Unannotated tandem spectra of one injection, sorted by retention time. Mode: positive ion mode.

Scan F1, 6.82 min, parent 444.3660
95.0878;6, 97.0649;4, 99.0452;17, 107.0847;7, 109.1002;9, 113.0578;4, 119.0845;5, 121.1011;8, 123.1170;5, 133.1013;12, 135.1178;6, 137.1312;4, 147.1171;9, 149.1323;4, 151.1095;6, 161.1320;6, 245.2232;9, 263.2329;20, 264.2384;7, 307.2604;100, 308.2656;24, 309.2681;6, 323.2538;7, 325.2715;21, 341.3227;4, 444.3638;49

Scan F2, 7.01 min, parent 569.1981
333.1284;10, 347.1092;5, 365.1185;14, 481.1430;4, 569.1984;100

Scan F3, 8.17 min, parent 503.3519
283.2592;11, 297.0047;8, 383.1090;5, 417.1347;7, 435.1534;6, 460.1620;5, 503.3525;100

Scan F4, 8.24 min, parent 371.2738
283.2607;28, 284.2625;7, 310.3075;16, 311.3107;6, 371.2740;100

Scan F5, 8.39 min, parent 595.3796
509.2762;3, 595.3785;100

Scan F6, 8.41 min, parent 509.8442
133.0872;11, 144.0744;7, 155.0954;4, 166.0862;8, 177.1104;5, 221.1373;4, 243.1163;4, 333.1851;11, 375.1815;3, 377.2080;7, 399.2756;4, 421.2262;3, 507.3255;100, 508.3289;58

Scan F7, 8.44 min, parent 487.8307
133.0870;100, 144.0762;50, 149.0950;30, 166.0871;96, 177.1098;53, 178.1110;38, 188.0982;29, 221.1390;31, 289.1655;29, 333.1834;71, 377.2087;29, 485.3431;67

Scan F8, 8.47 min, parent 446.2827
133.0851;9, 144.0752;12, 177.1115;10, 333.1864;10, 377.2107;7, 443.2776;6, 443.3332;25, 443.7811;6, 444.3333;12, 446.2802;100

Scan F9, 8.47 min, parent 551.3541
425.2168;4, 551.3538;100

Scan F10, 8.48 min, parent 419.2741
127.0356;4, 133.0881;2, 177.1077;2, 292.1235;2, 293.1337;3, 297.2752;19, 298.2796;8, 299.2788;3, 333.1655;4, 419.2747;100

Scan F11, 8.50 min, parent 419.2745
127.0369;2, 142.0618;2, 155.0665;1, 171.0619;2, 177.1080;2, 293.1314;7, 297.2749;28, 298.2791;17, 299.2838;3, 417.3675;4, 419.2740;100

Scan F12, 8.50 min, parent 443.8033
133.0840;56, 144.0749;62, 283.2578;75, 437.2283;42, 441.3114;100

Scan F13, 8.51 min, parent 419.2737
171.0610;3, 293.1304;5, 297.2745;37, 298.2793;15, 299.2843;4, 419.2731;100

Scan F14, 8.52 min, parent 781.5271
424.2643;2, 781.5262;100

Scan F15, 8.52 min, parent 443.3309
441.3155;17, 443.3325;100

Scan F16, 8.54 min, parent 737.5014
737.0814;1, 737.5005;100

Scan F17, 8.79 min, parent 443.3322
309.2749;14, 310.2791;3, 324.3166;1, 443.3331;100

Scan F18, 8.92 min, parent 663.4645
663.4645;100

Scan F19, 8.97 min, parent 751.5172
133.0822;2, 751.5160;100

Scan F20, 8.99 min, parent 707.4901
707.4898;100

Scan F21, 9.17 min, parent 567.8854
124.0819;17, 127.1472;16, 133.0839;100, 144.0761;52, 166.0878;29, 177.1121;45, 188.1016;19, 221.1370;32, 333.1828;23, 377.2106;35, 471.3206;14, 481.2554;24, 553.4289;19

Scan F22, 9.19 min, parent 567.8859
124.0803;27, 133.0863;59, 144.0726;25, 155.0958;16, 177.1101;100, 183.2084;15, 221.1369;25, 227.2284;17, 333.1871;16, 371.2213;24, 377.2152;15, 421.2511;15, 427.3036;32, 435.2137;15

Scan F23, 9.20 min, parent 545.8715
124.0823;31, 133.0857;95, 144.0756;97, 155.0975;39, 166.0898;46, 177.1112;100, 188.0997;39, 189.0415;27, 333.1844;50, 377.2096;27, 419.2210;34, 421.2394;27, 525.2841;41

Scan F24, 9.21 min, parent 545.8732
133.0848;65, 144.0745;65, 177.1110;84, 178.1126;31, 188.0979;27, 221.1334;40, 333.1888;66, 334.1874;26, 377.2101;100, 420.2269;27, 421.2388;42, 422.2365;38

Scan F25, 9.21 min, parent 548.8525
133.0847;8, 177.1108;14, 377.2055;12, 548.8512;100

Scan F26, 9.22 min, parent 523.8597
124.0824;23, 133.0847;77, 144.0748;32, 166.0853;28, 177.1106;100, 178.1177;22, 289.1583;34, 309.1950;20, 327.1956;36, 333.1880;47, 377.2137;28, 459.2941;21, 509.4019;23

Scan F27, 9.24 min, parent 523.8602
133.0860;86, 144.0740;78, 166.0881;57, 177.1116;100, 188.1026;32, 221.1355;25, 283.2603;27, 289.1631;26, 333.1865;68, 375.1987;19, 377.2115;37, 419.2159;21, 421.2480;39, 464.2547;24

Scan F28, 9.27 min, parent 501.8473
124.0800;32, 133.0841;81, 144.0746;66, 145.0150;18, 155.0951;40, 166.0874;37, 177.1108;100, 221.1389;25, 287.1434;21, 289.1631;29, 331.1734;31, 333.1839;65, 375.1942;20, 377.2152;41, 419.2232;33, 421.2280;28, 457.3103;23, 471.3165;24, 481.2581;21, 499.3698;37

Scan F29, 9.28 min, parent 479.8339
117.0942;24, 124.0801;32, 133.0851;100, 144.0758;33, 166.0889;39, 177.1097;64, 251.0718;15, 333.1841;49, 375.1933;37, 377.2108;56, 419.2302;20, 421.2418;27, 437.2311;25, 443.2904;19, 457.2974;17, 463.2493;17, 465.2641;19

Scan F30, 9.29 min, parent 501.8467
133.0852;69, 144.0749;63, 166.0880;45, 177.1111;100, 289.1544;22, 377.2096;46

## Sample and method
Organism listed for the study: Homo sapiens
MS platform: maXis
Material: child mattress dust
Health: no asthma
Dataset: Mattress Dust
